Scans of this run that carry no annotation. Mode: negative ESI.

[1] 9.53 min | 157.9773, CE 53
strong (>30%): 61.988
medium (5-30%): 57.976 62.902 91.990 95.958 117.906 139.874
weak (<5%): 60.073 85.113

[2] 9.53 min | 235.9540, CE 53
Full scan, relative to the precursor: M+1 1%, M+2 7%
strong (>30%): 61.988
medium (5-30%): 63.993 91.991 147.168
weak (<5%): 86.884 195.066 201.093 205.793

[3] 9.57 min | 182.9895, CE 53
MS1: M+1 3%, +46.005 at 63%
strong (>30%): 68.996
medium (5-30%): 112.987

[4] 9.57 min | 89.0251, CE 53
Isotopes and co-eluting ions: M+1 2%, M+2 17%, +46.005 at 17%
strong (>30%): 89.025
medium (5-30%): 70.384 71.014
weak (<5%): 62.240 64.766

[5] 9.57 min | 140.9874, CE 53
strong (>30%): 50.723 51.726 68.503 70.532 91.990 125.965

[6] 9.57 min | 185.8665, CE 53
strong (>30%): 61.988 139.874 157.885
medium (5-30%): 60.080 91.990 103.940 105.143 136.126 139.903

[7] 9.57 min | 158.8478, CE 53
strong (>30%): 158.848
medium (5-30%): 64.963 66.875 75.144 143.864

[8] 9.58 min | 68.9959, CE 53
strong (>30%): 63.491

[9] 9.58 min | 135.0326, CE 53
strong (>30%): 65.014 89.025 92.026 135.033
medium (5-30%): 70.943

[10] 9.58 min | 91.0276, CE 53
strong (>30%): 63.318 63.602 68.468 75.448 76.556

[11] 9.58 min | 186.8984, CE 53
strong (>30%): 61.988 122.896
medium (5-30%): 79.912 94.094

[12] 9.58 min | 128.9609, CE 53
strong (>30%): 84.944
medium (5-30%): 55.525 61.471 65.845 79.852 91.990

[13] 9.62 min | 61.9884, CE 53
strong (>30%): 61.988

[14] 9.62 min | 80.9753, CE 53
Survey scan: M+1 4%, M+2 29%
strong (>30%): 52.750 55.948 57.313 61.842

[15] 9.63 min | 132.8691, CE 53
strong (>30%): 68.996 132.869
medium (5-30%): 67.021 73.921 91.994 113.933

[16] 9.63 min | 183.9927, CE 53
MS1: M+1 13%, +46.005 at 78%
strong (>30%): 68.996 69.999
medium (5-30%): 50.960 52.912 91.991 112.987 113.990 120.879 142.183

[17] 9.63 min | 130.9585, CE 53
strong (>30%): 51.443 56.277 70.956

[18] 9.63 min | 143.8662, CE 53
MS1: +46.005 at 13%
strong (>30%): 71.894 76.979 91.989 91.994 114.876 143.865

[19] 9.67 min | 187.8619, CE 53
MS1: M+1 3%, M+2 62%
strong (>30%): 61.988 141.870 159.880
medium (5-30%): 187.862

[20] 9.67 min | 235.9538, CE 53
strong (>30%): 61.988

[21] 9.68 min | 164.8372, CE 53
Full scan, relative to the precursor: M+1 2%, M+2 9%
strong (>30%): 164.837
medium (5-30%): 91.991
weak (<5%): 78.960 140.068 151.167

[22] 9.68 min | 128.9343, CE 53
strong (>30%): 84.944
medium (5-30%): 50.982 52.930 54.230 56.574 61.424

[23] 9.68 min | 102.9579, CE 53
strong (>30%): 61.989 74.142

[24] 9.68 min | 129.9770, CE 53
strong (>30%): 61.988
medium (5-30%): 66.972 88.041 91.993 109.093 113.000
weak (<5%): 96.878

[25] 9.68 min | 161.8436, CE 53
strong (>30%): 143.867 161.844
medium (5-30%): 70.104 113.007

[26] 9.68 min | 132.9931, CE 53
strong (>30%): 68.996 91.989
medium (5-30%): 67.072 112.987

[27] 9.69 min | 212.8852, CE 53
strong (>30%): 61.988 91.989 91.994 120.900
medium (5-30%): 51.045 75.906 84.907 96.093 99.922 180.872

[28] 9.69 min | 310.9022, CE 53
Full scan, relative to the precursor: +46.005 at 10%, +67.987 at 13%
strong (>30%): 274.881
medium (5-30%): 91.992 126.086 126.984 150.987 214.916 218.251 274.909

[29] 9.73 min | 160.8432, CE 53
strong (>30%): 160.843
weak (<5%): 53.087 58.676 67.152 70.412 91.990 92.965

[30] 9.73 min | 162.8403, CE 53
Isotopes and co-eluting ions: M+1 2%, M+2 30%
strong (>30%): 162.841
weak (<5%): 51.701 61.988 66.229 69.595 86.668 90.283 110.371

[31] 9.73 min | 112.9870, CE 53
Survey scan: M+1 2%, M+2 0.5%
strong (>30%): 68.996
weak (<5%): 91.988 91.993 112.987

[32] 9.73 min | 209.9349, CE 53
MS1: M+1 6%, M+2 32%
strong (>30%): 74.891 91.990 133.088 193.825

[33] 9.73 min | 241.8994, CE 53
strong (>30%): 103.921
medium (5-30%): 61.988
weak (<5%): 58.023 120.047

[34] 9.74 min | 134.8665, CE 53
strong (>30%): 134.867
medium (5-30%): 62.884 63.071 65.015 89.025 92.026 128.972

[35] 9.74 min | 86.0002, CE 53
strong (>30%): 86.000
medium (5-30%): 62.471 68.493

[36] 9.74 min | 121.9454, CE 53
strong (>30%): 61.988
medium (5-30%): 59.307 91.989 116.015

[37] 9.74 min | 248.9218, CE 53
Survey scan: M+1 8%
strong (>30%): 61.988 99.927
medium (5-30%): 93.055 158.987 167.799 244.104

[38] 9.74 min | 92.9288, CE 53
strong (>30%): 62.855 65.015 75.162 90.508

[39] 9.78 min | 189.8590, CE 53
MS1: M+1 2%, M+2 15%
strong (>30%): 61.988 143.867 161.877
medium (5-30%): 189.859

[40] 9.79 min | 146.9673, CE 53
strong (>30%): 61.988
weak (<5%): 91.992

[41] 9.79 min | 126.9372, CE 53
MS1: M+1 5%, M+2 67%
strong (>30%): 82.946
medium (5-30%): 70.875 76.720 99.827

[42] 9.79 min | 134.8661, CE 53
strong (>30%): 92.026 134.867
medium (5-30%): 51.052 65.014 89.026 91.993

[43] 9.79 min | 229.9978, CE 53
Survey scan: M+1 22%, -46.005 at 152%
strong (>30%): 68.996 69.999
medium (5-30%): 59.000 62.942 77.048 91.989 97.932 112.987 113.990 200.991

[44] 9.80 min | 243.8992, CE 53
strong (>30%): 61.988
medium (5-30%): 56.971 61.377 75.380 91.991 118.749

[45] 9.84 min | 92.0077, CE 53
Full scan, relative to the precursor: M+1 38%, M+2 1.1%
strong (>30%): 50.928 52.977 53.980

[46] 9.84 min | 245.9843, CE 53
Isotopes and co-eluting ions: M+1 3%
strong (>30%): 61.988
weak (<5%): 57.266 68.996 76.804 94.554

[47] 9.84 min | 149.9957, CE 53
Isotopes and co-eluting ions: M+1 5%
strong (>30%): 64.641 71.332 85.755 89.905 91.992 149.996

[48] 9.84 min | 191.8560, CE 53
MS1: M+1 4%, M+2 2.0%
strong (>30%): 61.988 145.864 163.874
medium (5-30%): 91.989 91.994 120.916 191.858
weak (<5%): 87.060

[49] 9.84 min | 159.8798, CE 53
strong (>30%): 61.988 141.870 159.880
medium (5-30%): 118.117 128.051

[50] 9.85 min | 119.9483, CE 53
strong (>30%): 61.988
medium (5-30%): 91.992
weak (<5%): 69.257 78.743 81.703

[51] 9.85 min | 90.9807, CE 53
strong (>30%): 50.865 51.608 56.733 76.781

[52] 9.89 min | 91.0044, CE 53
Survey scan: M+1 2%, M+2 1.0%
strong (>30%): 55.063 63.939 73.031 88.982

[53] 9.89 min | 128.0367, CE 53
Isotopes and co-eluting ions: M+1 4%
strong (>30%): 128.037
medium (5-30%): 63.635 69.001 71.570 74.285 75.862 91.990 101.210

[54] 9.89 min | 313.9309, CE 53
strong (>30%): 61.988
weak (<5%): 165.954 174.030 209.253 220.264

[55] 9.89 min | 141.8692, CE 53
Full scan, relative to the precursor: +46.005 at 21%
strong (>30%): 62.920 66.401 68.612 74.251 79.973 82.562 96.995

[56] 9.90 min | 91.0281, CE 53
strong (>30%): 54.223 56.827 61.276 64.342 65.328 66.514 77.238

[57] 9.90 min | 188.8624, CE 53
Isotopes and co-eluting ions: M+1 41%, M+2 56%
strong (>30%): 61.988
medium (5-30%): 77.945 97.888 103.032 109.139 117.000 122.910 124.893 142.870 160.880

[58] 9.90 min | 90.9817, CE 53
strong (>30%): 52.211 56.024 68.127

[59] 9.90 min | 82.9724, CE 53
strong (>30%): 50.226 51.735 67.103 81.162

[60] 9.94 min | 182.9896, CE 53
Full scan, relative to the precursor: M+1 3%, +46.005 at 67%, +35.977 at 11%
strong (>30%): 68.996
medium (5-30%): 112.987

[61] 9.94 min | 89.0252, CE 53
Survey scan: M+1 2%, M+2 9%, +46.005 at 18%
strong (>30%): 89.025
medium (5-30%): 81.876
weak (<5%): 69.169

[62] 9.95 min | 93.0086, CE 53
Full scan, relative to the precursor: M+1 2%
strong (>30%): 50.239 57.660 65.015 69.439 69.732 69.759 93.011

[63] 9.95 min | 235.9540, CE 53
strong (>30%): 61.988
medium (5-30%): 91.991
weak (<5%): 62.985 74.091 123.155 148.086

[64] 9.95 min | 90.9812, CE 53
strong (>30%): 51.489 54.589 55.898 61.827

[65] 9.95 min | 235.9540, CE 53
strong (>30%): 61.988
medium (5-30%): 63.993 91.992
weak (<5%): 78.981 151.916 232.876

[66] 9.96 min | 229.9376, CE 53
strong (>30%): 68.996 69.999
medium (5-30%): 81.019 91.992 97.933 112.987 113.990 141.164 176.065 206.825

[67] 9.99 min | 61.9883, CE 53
strong (>30%): 61.988

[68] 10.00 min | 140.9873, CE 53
strong (>30%): 53.059 76.000 78.029 91.993

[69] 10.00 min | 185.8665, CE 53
strong (>30%): 61.988 139.874 157.885
medium (5-30%): 91.992

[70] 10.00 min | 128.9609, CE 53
strong (>30%): 84.944
medium (5-30%): 70.391 77.779 82.685 96.328 97.382

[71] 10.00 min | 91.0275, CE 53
strong (>30%): 61.547 77.627 83.360

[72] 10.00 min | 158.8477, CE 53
strong (>30%): 158.848
medium (5-30%): 57.863 101.593 111.580 121.609 133.551 134.044

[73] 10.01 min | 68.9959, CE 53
strong (>30%): 53.116 61.057

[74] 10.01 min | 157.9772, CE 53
strong (>30%): 61.988
medium (5-30%): 57.976 91.989 95.051 149.183

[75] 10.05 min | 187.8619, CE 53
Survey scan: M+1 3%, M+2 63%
strong (>30%): 61.988 141.869 159.880
medium (5-30%): 187.862
weak (<5%): 91.991 99.926

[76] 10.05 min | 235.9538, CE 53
strong (>30%): 61.988

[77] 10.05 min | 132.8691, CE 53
strong (>30%): 68.996 132.869
medium (5-30%): 52.059 66.948 73.030 104.864 108.952

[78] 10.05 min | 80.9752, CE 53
strong (>30%): 71.823

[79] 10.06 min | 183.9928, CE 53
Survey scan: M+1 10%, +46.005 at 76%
strong (>30%): 68.996 69.999
medium (5-30%): 80.032 91.990 112.988 113.990 128.833 177.847

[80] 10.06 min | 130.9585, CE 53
strong (>30%): 51.035 64.220 68.915 86.127 86.695 91.992

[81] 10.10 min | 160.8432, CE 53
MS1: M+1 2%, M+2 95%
strong (>30%): 160.844
weak (<5%): 51.933 52.462 60.419 91.991

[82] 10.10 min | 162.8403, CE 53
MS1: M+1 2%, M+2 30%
strong (>30%): 162.841
medium (5-30%): 61.988
weak (<5%): 91.992 114.988

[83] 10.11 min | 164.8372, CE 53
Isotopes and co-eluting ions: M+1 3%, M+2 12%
strong (>30%): 164.837
medium (5-30%): 91.991 141.042 148.893

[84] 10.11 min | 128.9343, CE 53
strong (>30%): 84.944
medium (5-30%): 57.958 88.615

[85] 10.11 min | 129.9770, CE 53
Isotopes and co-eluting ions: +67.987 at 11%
strong (>30%): 61.988
medium (5-30%): 91.990 93.410 108.143 120.325 121.593
weak (<5%): 61.729 82.182 92.684 94.450

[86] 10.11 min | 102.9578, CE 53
strong (>30%): 51.949 61.988 91.991 92.968

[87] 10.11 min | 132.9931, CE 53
strong (>30%): 68.996
medium (5-30%): 84.073 91.990

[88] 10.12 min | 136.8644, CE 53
strong (>30%): 136.864
medium (5-30%): 51.193 55.702 59.429 84.165

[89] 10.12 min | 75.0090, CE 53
strong (>30%): 75.009
medium (5-30%): 59.103 73.400

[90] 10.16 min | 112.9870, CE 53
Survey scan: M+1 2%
strong (>30%): 68.996
weak (<5%): 91.992 98.121 112.987

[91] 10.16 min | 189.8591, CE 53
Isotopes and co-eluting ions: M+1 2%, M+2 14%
strong (>30%): 61.988 143.866 161.877
medium (5-30%): 189.859
weak (<5%): 91.991 95.927

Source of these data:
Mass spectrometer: Thermo Q Exactive Orbitrap
This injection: run type: blank
Data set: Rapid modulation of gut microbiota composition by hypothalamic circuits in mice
